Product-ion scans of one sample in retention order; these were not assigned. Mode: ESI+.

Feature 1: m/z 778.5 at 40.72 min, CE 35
strong (>30%): 478.4 502.4 649.8
medium (5-30%): 503.4 637.5 500.3 479.4 521.9 576.3 735.5

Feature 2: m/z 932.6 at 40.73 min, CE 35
strong (>30%): 604.0 672.7 904.5 535.0
medium (5-30%): 894.1 502.2 875.3

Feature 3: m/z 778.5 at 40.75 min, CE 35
strong (>30%): 649.7 478.4 502.3
medium (5-30%): 503.4 637.7 479.3 650.4 490.7 738.9 509.3

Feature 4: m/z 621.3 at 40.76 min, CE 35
strong (>30%): 561.3 593.3
medium (5-30%): 589.2 562.3
weak (<5%): 533.3

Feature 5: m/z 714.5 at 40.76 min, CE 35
strong (>30%): 573.4

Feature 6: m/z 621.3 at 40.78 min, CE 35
strong (>30%): 561.3
medium (5-30%): 593.3 589.2 562.3 533.3

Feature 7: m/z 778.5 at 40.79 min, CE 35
strong (>30%): 649.7 478.3 502.5
medium (5-30%): 479.3 637.6 503.4 650.5 500.4 521.4 575.7

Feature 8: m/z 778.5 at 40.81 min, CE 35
strong (>30%): 649.8 502.4 478.3 500.5 479.3
medium (5-30%): 637.9 503.4 637.2 735.4 650.6

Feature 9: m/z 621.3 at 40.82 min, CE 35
strong (>30%): 561.2
medium (5-30%): 593.3 589.2 562.2
weak (<5%): 533.2

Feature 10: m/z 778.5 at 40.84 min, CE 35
strong (>30%): 649.6 502.3 478.4
medium (5-30%): 479.5 650.6 518.2 638.0 503.4 575.4 500.2

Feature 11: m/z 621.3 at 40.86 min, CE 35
strong (>30%): 561.2
medium (5-30%): 593.2 589.2 562.2
weak (<5%): 533.2

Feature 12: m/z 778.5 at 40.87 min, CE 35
strong (>30%): 478.4 649.5 502.3 650.5
medium (5-30%): 638.0 479.3 503.2 637.3 500.4 521.6

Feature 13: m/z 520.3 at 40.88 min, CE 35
strong (>30%): 502.3 184.2
weak (<5%): 345.0

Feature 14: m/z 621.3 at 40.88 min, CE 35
strong (>30%): 561.2
medium (5-30%): 593.2 589.2 562.3
weak (<5%): 533.3

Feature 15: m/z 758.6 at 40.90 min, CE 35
strong (>30%): 502.4 495.9 478.8
medium (5-30%): 575.3 520.2 477.9 604.5

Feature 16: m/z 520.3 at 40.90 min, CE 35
strong (>30%): 502.3 184.1

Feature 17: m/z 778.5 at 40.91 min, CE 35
strong (>30%): 478.3 502.4 650.0 649.4 510.0
medium (5-30%): 521.4 500.3 479.3 637.6 575.4

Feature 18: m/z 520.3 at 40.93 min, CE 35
strong (>30%): 502.3 184.1

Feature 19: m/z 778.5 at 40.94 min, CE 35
strong (>30%): 478.4 649.6 502.3
medium (5-30%): 637.5 650.5 503.3 479.5 521.3 518.2 522.4

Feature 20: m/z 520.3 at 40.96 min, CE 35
strong (>30%): 502.3 184.1

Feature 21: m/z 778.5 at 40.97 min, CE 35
strong (>30%): 649.3 478.3 502.4 650.0
medium (5-30%): 637.6 521.2 500.4 638.5 503.4 760.4

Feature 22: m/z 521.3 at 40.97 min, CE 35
strong (>30%): 503.4 184.2
medium (5-30%): 502.8 345.1 185.1

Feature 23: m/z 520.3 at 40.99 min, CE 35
strong (>30%): 502.3 184.2

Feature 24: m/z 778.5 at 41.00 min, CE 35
strong (>30%): 478.3 502.3 649.5 479.2 500.3 521.4 503.4
medium (5-30%): 650.3 637.9 575.4

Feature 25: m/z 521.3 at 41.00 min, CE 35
strong (>30%): 503.3
medium (5-30%): 184.1 345.2 185.2

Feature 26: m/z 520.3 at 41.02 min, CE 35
strong (>30%): 502.3 184.2

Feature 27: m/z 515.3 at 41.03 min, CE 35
strong (>30%): 497.1 353.3 437.1
medium (5-30%): 371.1 419.3 479.2 461.5 423.3 491.4 405.3

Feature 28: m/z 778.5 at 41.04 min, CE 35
strong (>30%): 502.3 649.7 478.3 479.3 500.3
medium (5-30%): 521.5 503.4 637.4 518.1 652.8

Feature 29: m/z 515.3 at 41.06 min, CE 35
strong (>30%): 497.3 353.2 461.3 371.2 437.2 479.2
medium (5-30%): 405.4 419.4 379.5 486.4

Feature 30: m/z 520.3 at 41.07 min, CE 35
strong (>30%): 502.3 184.2

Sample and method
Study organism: Spinacia oleracea
Acquired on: LTQ-FT (Thermo Fisher Scientific)
Sample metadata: organism: Spinacia oleracea; cultivar: Kanaji; tissue: leaf
Dataset: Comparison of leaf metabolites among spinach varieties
